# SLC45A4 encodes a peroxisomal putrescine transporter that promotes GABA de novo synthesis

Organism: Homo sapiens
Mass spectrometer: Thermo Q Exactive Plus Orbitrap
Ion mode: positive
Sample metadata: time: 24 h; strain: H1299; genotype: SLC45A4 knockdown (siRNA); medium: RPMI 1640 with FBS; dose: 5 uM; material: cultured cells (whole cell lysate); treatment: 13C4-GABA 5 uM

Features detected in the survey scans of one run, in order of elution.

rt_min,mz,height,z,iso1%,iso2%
6.05,478.323,2.5e5,1,27,-
6.05,141.065,6.6e4,-,-,-
6.05,84.081,5.1e4,-,-,-
6.05,176.152,4.0e4,-,-,-
6.05,145.133,3.8e4,-,-,-
6.06,168.154,2.7e5,2,20,-
6.06,211.161,7.3e4,-,-,-
6.06,472.070,3.9e4,-,-,-
6.06,173.053,1.1e5,-,-,-
6.06,154.645,8.8e4,-,-,-
6.06,329.052,4.4e4,-,-,-
6.06,162.642,3.7e4,-,-,-
6.06,248.149,3.7e4,-,-,-
6.06,189.087,3.2e4,-,-,-
6.07,330.058,2.2e5,-,-,-
6.07,314.082,1.5e5,-,-,-
6.07,231.083,1.1e5,-,-,-
6.07,266.018,4.7e4,-,-,-
6.07,250.040,3.3e4,-,-,-
6.07,358.011,3.2e4,-,-,-
6.07,393.053,3.1e4,-,-,-
6.07,390.079,1.6e5,-,-,-
6.07,234.088,7.2e4,-,-,-
6.07,160.181,4.8e4,-,-,-
6.07,334.920,4.0e4,-,-,-
6.08,428.035,6.7e4,-,-,-
6.08,144.927,3.5e4,-,-,-
6.08,298.948,3.5e4,-,-,-
6.08,176.008,4.7e4,-,-,-
6.08,273.073,3.3e4,-,-,-
6.08,349.970,3.3e4,-,-,-
6.09,216.867,8.2e4,-,-,-
6.10,488.056,5.5e4,-,-,-
6.10,432.840,6.1e4,-,-,-
6.11,122.964,5.2e4,-,-,-
6.11,196.853,3.2e4,-,-,-
6.11,530.818,6.6e4,-,-,-
6.11,202.021,4.6e4,-,-,-
6.11,534.917,3.1e4,-,-,-
6.12,234.082,6.7e4,-,-,-
6.12,258.878,5.2e4,-,-,-
6.12,409.270,1.2e5,-,-,-
6.12,115.619,1.1e5,-,-,-
6.12,229.083,6.4e4,-,-,-
6.12,331.151,6.1e4,-,-,-
6.12,290.144,4.9e4,-,-,-
6.12,360.813,4.8e4,-,-,-
6.12,280.913,4.2e4,-,-,-
6.12,223.999,4.2e4,-,-,-
6.12,241.971,3.6e4,-,-,-
6.13,234.839,1.2e5,-,-,-
6.13,334.864,1.1e5,-,-,-
6.13,289.959,1.1e5,-,-,-
6.13,538.743,7.7e4,-,-,-
6.13,122.071,7.1e4,-,-,-
6.13,192.966,5.3e4,-,-,-
6.13,237.891,5.0e4,-,-,-
6.13,540.741,3.8e4,-,-,-
6.13,614.814,3.7e4,-,-,-
6.13,84.912,3.6e4,-,-,-
6.13,387.936,3.4e4,-,-,-
6.13,338.831,2.7e5,-,-,-
6.13,313.899,1.4e5,-,-,-
6.13,249.052,1.3e5,-,-,-
6.13,476.743,1.3e5,-,-,-
6.13,497.154,1.1e5,-,-,-
6.13,238.982,8.9e4,-,-,-
6.13,184.073,8.6e4,-,-,-
6.13,572.882,8.6e4,-,-,-
6.13,320.892,8.5e4,-,-,-
6.13,191.050,8.0e4,-,-,-
6.13,338.849,7.4e4,-,-,-
6.13,416.873,7.4e4,-,-,-
6.13,212.015,7.0e4,-,-,-
6.13,630.779,6.9e4,-,-,-
6.13,396.899,5.9e4,-,-,-
6.13,590.857,5.4e4,-,-,-
6.13,245.114,5.1e4,-,-,-
6.13,474.783,4.9e4,-,-,-
6.13,144.654,4.6e4,-,-,-
6.13,317.923,4.3e4,-,-,-
6.13,217.083,4.2e4,-,-,-
6.13,378.890,3.9e4,-,-,-
6.13,287.125,3.7e4,-,-,-
6.13,215.223,3.5e4,-,-,-
6.13,303.120,3.4e4,-,-,-
6.13,287.089,3.3e4,-,-,-
6.13,205.047,3.2e4,-,-,-
6.13,570.756,3.1e4,-,-,-
6.14,330.818,2.5e5,-,-,-
6.14,424.281,2.4e5,1,27,-
6.14,317.114,2.4e5,1,21,-
6.14,222.899,2.4e5,-,-,-
6.14,220.941,2.2e5,-,-,-
6.14,177.878,1.6e5,-,-,-
6.14,274.909,1.6e5,-,-,-
6.14,314.897,1.5e5,-,-,-
6.14,107.120,1.4e5,-,-,-
6.14,318.895,1.3e5,-,-,-
6.14,414.896,1.2e5,-,-,-
6.14,432.850,1.2e5,-,-,-
6.14,474.764,1.1e5,-,-,-
6.14,534.784,1.0e5,-,-,-
6.14,298.000,7.4e4,-,-,-
6.14,101.116,6.5e4,-,-,-
6.14,291.886,6.1e4,-,-,-
6.14,576.699,5.5e4,-,-,-
6.14,534.804,5.3e4,-,-,-
6.14,674.674,5.1e4,-,-,-
6.14,418.869,5.1e4,-,-,-
6.14,204.927,5.0e4,-,-,-
6.14,238.919,4.9e4,-,-,-
6.14,255.951,4.5e4,-,-,-
6.14,115.131,4.3e4,-,-,-
6.14,420.867,3.9e4,-,-,-
6.14,436.827,3.5e4,-,-,-
6.14,370.753,3.1e4,-,-,-
6.15,474.905,2.4e5,-,-,-
6.15,320.876,2.0e5,-,-,-
6.15,429.239,1.9e5,-,-,-
6.15,318.917,1.4e5,-,-,-
6.15,112.896,1.4e5,-,-,-
6.15,378.785,1.3e5,-,-,-
6.15,530.825,1.2e5,-,-,-
6.15,266.151,1.1e5,-,-,-
6.15,628.799,1.1e5,-,-,-
6.15,192.906,1.0e5,-,-,-
6.15,410.878,1.0e5,-,-,-
6.15,356.854,8.6e4,-,-,-
6.15,302.904,6.9e4,-,-,-
6.15,388.860,6.3e4,-,-,-
6.15,322.891,6.1e4,-,-,-
6.15,626.824,5.8e4,-,-,-
6.15,478.741,5.7e4,-,-,-
6.15,358.813,5.5e4,-,-,-
6.15,486.837,4.8e4,-,-,-
6.15,434.866,4.3e4,-,-,-
6.15,179.876,4.2e4,-,-,-
6.15,180.974,4.2e4,-,-,-
6.15,288.776,4.0e4,-,-,-
6.15,276.907,3.9e4,-,-,-
6.15,416.894,3.6e4,-,-,-
6.15,553.089,3.3e4,-,-,-
6.15,232.810,1.2e5,-,-,-
6.15,347.182,9.7e4,-,-,-
6.15,266.115,9.6e4,-,-,-
6.15,411.876,8.4e4,-,-,-
6.15,530.846,6.9e4,-,-,-
6.15,314.844,5.8e4,-,-,-
6.15,175.152,5.4e4,-,-,-
6.15,273.109,4.8e4,-,-,-
6.15,686.835,3.3e4,-,-,-
6.16,336.852,2.2e5,-,-,-
6.16,156.042,2.1e5,-,-,-
6.16,470.805,1.5e5,-,-,-
6.16,392.347,1.5e5,-,-,-
6.16,472.784,1.1e5,-,-,-
6.16,276.867,8.9e4,-,-,-
6.16,140.917,8.4e4,-,-,-
6.16,436.808,7.8e4,-,-,-
6.16,352.893,7.4e4,-,-,-
6.16,119.925,7.0e4,-,-,-
6.16,81.988,6.2e4,-,-,-
6.16,203.068,6.1e4,-,-,-
6.16,414.743,5.9e4,-,-,-
6.16,574.880,5.0e4,-,-,-
6.16,457.270,4.9e4,-,-,-
6.16,380.924,4.7e4,-,-,-
6.16,414.762,4.2e4,-,-,-
6.16,320.857,3.5e4,-,-,-
6.16,410.274,3.5e4,-,-,-
6.16,437.205,3.5e4,-,-,-
6.16,180.871,2.4e5,-,-,-
6.16,336.889,2.2e5,-,-,-
6.16,528.847,1.8e5,-,-,-
6.16,140.959,1.6e5,-,-,-
6.16,272.044,1.5e5,-,-,-
6.16,194.855,1.5e5,-,-,-
6.16,376.805,1.3e5,-,-,-
6.16,231.254,1.3e5,-,-,-
6.16,588.859,1.2e5,-,-,-
6.16,329.061,1.0e5,-,-,-
6.16,476.903,9.8e4,-,-,-
6.16,532.805,9.8e4,-,-,-
6.16,332.064,8.5e4,-,-,-
6.16,472.803,8.2e4,-,-,-
6.16,408.342,8.1e4,-,-,-
6.16,190.055,7.4e4,-,-,-
6.16,412.763,7.4e4,-,-,-
6.16,612.816,7.0e4,-,-,-
6.16,340.829,7.0e4,-,-,-
6.16,219.946,6.9e4,-,-,-
6.16,416.853,6.9e4,-,-,-
6.16,632.759,6.6e4,-,-,-
6.16,430.243,6.3e4,-,-,-
6.16,634.739,6.1e4,-,-,-
6.16,412.875,4.8e4,-,-,-
6.16,434.848,4.4e4,-,-,-
6.16,267.107,4.2e4,-,-,-
6.16,416.741,4.1e4,-,-,-
6.16,383.107,3.7e4,-,-,-
6.16,726.772,3.6e4,-,-,-
6.16,568.781,3.4e4,-,-,-
6.16,317.135,3.3e4,-,-,-
6.17,374.826,2.3e5,-,-,-
6.17,159.185,2.0e5,-,-,-
6.17,269.039,1.7e5,-,-,-
6.17,276.850,1.5e5,-,-,-
6.17,139.914,1.3e5,-,-,-
6.17,434.828,1.0e5,-,-,-
6.17,256.973,9.0e4,-,-,-
6.17,448.872,7.7e4,-,-,-
6.17,298.922,7.1e4,-,-,-
6.17,636.718,7.1e4,-,-,-
6.17,98.926,6.4e4,-,-,-
6.17,532.825,5.8e4,-,-,-
6.17,166.950,5.8e4,-,-,-
6.17,440.785,4.9e4,-,-,-
6.17,536.783,4.5e4,-,-,-
6.17,77.927,8.4e4,-,-,-
6.17,475.907,5.9e4,-,-,-
6.17,476.762,5.2e4,-,-,-
6.17,241.083,5.1e4,-,-,-
6.17,172.979,4.8e4,-,-,-
6.17,538.763,4.6e4,-,-,-
6.17,348.156,3.7e4,-,-,-
6.18,382.112,1.1e5,-,-,-
6.18,129.649,5.3e4,-,-,-
6.18,281.951,5.1e4,-,-,-
6.18,206.006,5.0e4,-,-,-
6.18,294.879,4.5e4,-,-,-
6.18,171.973,4.3e4,-,-,-
6.18,488.807,4.2e4,-,-,-
6.18,145.133,4.1e4,-,-,-
6.18,345.203,3.6e4,-,-,-
6.18,438.787,1.2e5,-,-,-
6.18,175.180,1.0e5,-,-,-
6.18,167.670,5.5e4,-,-,-
6.18,354.950,5.5e4,-,-,-
6.18,321.130,3.4e4,-,-,-
6.19,316.785,1.1e5,-,-,-
6.19,536.764,9.9e4,-,-,-
6.19,322.141,7.2e4,-,-,-
6.19,136.991,6.6e4,-,-,-
6.19,640.697,6.5e4,-,-,-
6.19,233.097,6.0e4,-,-,-
6.19,272.200,4.9e4,-,-,-
6.19,676.653,4.6e4,-,-,-
6.19,114.893,3.8e4,-,-,-
6.19,325.143,3.6e4,-,-,-
6.19,222.000,1.4e5,-,-,-
6.19,159.659,1.4e5,-,-,-
6.19,638.698,1.3e5,-,-,-
6.19,277.104,1.2e5,-,-,-
6.19,130.123,7.1e4,-,-,-
6.19,217.047,4.5e4,-,-,-
6.19,122.096,3.3e4,-,-,-
6.20,329.208,1.3e5,-,-,-
6.20,162.899,9.2e4,-,-,-
6.20,116.107,8.5e4,-,-,-
6.20,136.890,5.1e4,-,-,-
6.21,401.174,9.2e4,-,-,-
6.21,285.182,7.7e4,-,-,-
6.21,432.840,6.8e4,-,-,-
6.21,235.076,5.6e4,-,-,-
6.21,282.947,4.8e4,-,-,-
6.21,303.120,4.5e4,-,-,-
6.21,316.087,5.7e4,-,-,-
6.21,550.894,3.8e4,-,-,-
6.22,243.099,6.0e4,-,-,-
6.22,168.154,1.2e5,-,-,-
6.22,232.102,6.8e4,-,-,-
6.22,196.619,4.6e4,-,-,-
6.22,534.918,3.7e4,-,-,-
6.22,178.035,3.4e4,-,-,-
6.22,205.047,3.3e4,-,-,-
6.23,154.645,6.0e4,-,-,-
6.23,214.925,3.1e4,-,-,-
6.23,202.097,7.3e4,-,-,-
6.23,208.110,3.6e4,-,-,-
6.23,98.072,3.4e4,-,-,-
6.24,224.186,1.5e5,-,-,-
6.24,252.918,5.5e4,-,-,-
6.24,195.881,4.8e4,-,-,-
6.24,298.813,6.4e4,-,-,-
6.24,234.088,3.6e4,-,-,-
6.24,187.120,3.6e4,-,-,-
6.25,223.191,1.6e5,-,-,-
6.25,214.962,1.1e5,-,-,-
6.25,277.826,3.8e4,-,-,-
6.26,248.169,3.6e4,-,-,-
6.26,298.948,3.5e4,-,-,-
6.26,157.170,3.1e4,-,-,-
6.26,84.081,5.2e4,-,-,-
6.26,162.114,4.8e4,-,-,-
6.26,135.097,4.1e4,-,-,-
6.27,163.125,4.6e4,-,-,-
6.27,164.141,2.1e5,-,-,-
6.27,204.226,1.5e5,-,-,-
6.27,166.135,7.9e4,-,-,-
6.28,170.154,1.5e5,-,-,-
6.28,157.097,7.0e4,-,-,-
6.28,352.123,5.0e4,-,-,-
6.29,292.853,4.7e4,-,-,-
6.29,291.096,4.3e4,-,-,-
6.30,187.191,1.4e5,-,-,-
6.30,122.096,3.2e4,-,-,-
6.31,137.107,5.3e4,-,-,-
6.31,266.018,3.1e4,-,-,-
6.33,158.165,1.5e5,-,-,-
6.33,150.112,5.2e4,-,-,-
6.34,146.117,2.6e5,-,-,-
6.34,125.071,4.6e4,-,-,-
6.34,166.086,4.0e4,-,-,-
6.34,170.117,3.6e4,-,-,-
6.34,232.657,3.2e4,-,-,-
6.34,139.018,4.6e4,-,-,-
6.34,235.154,3.2e4,-,-,-
6.35,240.130,4.8e4,-,-,-
6.35,237.944,3.4e4,-,-,-
6.35,180.138,3.3e4,-,-,-
6.36,165.965,4.7e4,-,-,-
6.37,210.170,1.1e5,-,-,-
6.37,211.012,1.1e5,-,-,-
6.37,327.007,5.0e4,-,-,-
6.37,156.138,4.4e4,-,-,-
6.37,156.102,3.7e4,-,-,-
6.37,452.918,7.1e4,-,-,-
6.37,239.148,4.5e4,-,-,-
6.38,142.035,2.0e5,-,-,-
6.38,211.096,4.5e4,-,-,-
6.38,202.000,4.4e4,-,-,-
6.38,116.986,3.4e4,-,-,-
6.38,143.081,3.1e4,-,-,-
6.39,444.379,5.3e4,-,-,-
6.39,223.096,3.6e4,-,-,-
6.39,259.153,3.3e4,-,-,-
6.39,238.201,1.2e5,-,-,-
6.39,183.032,4.3e4,-,-,-
6.39,89.060,3.6e4,-,-,-
6.39,336.310,3.5e4,-,-,-
6.39,296.953,3.3e4,-,-,-
6.40,222.112,5.4e4,-,-,-
6.40,115.095,5.0e4,-,-,-
6.40,291.252,3.3e4,-,-,-
6.40,149.059,1.3e5,-,-,-
6.40,168.052,5.9e4,-,-,-
6.40,230.247,5.1e4,-,-,-
6.40,416.373,3.9e4,-,-,-
6.40,214.987,3.6e4,-,-,-
6.40,203.995,3.5e4,-,-,-
6.40,110.060,3.3e4,-,-,-
6.41,202.056,1.4e5,-,-,-
6.41,256.175,6.1e4,-,-,-
6.41,74.061,5.5e4,-,-,-
6.41,207.159,4.5e4,-,-,-
6.41,134.081,4.3e4,-,-,-
6.41,207.992,3.2e4,-,-,-
6.41,232.169,3.2e4,-,-,-
6.42,323.039,7.6e4,-,-,-
6.42,117.091,4.9e4,-,-,-
6.42,208.075,4.0e4,-,-,-
6.42,252.188,4.0e4,-,-,-
6.42,297.903,4.0e4,-,-,-
6.42,106.086,1.5e5,-,-,-
6.42,354.941,1.5e5,-,-,-
6.42,163.133,8.9e4,-,-,-
6.42,264.253,5.4e4,-,-,-
6.42,244.190,5.2e4,-,-,-
6.42,299.970,4.8e4,-,-,-
6.42,200.128,3.8e4,-,-,-
6.42,185.049,3.5e4,-,-,-
6.42,325.019,3.2e4,-,-,-
6.42,144.032,3.1e4,-,-,-
6.43,144.982,1.9e5,-,-,-
6.43,200.004,1.3e5,-,-,-
6.43,212.149,8.8e4,-,-,-
6.43,146.980,8.4e4,-,-,-
6.43,282.013,7.9e4,-,-,-
6.43,436.941,7.4e4,-,-,-
6.43,281.029,7.2e4,-,-,-
6.43,226.073,6.8e4,-,-,-
6.43,158.972,6.3e4,-,-,-
6.43,431.383,5.7e4,-,-,-
6.43,196.126,4.1e4,-,-,-
6.43,295.893,3.8e4,-,-,-
6.43,184.003,3.5e4,-,-,-
6.43,166.048,3.4e4,-,-,-
6.43,395.967,3.3e4,-,-,-
6.43,256.964,3.3e4,-,-,-
6.43,360.180,2.5e5,1,23,-
6.43,297.990,1.9e5,-,-,-
6.43,228.195,1.4e5,-,-,-
6.43,322.185,9.5e4,-,-,-
6.43,419.274,9.3e4,-,-,-
6.43,339.017,6.9e4,-,-,-
6.43,309.226,5.3e4,-,-,-
6.43,92.071,5.1e4,-,-,-
6.43,130.086,4.8e4,-,-,-
6.43,239.018,4.7e4,-,-,-
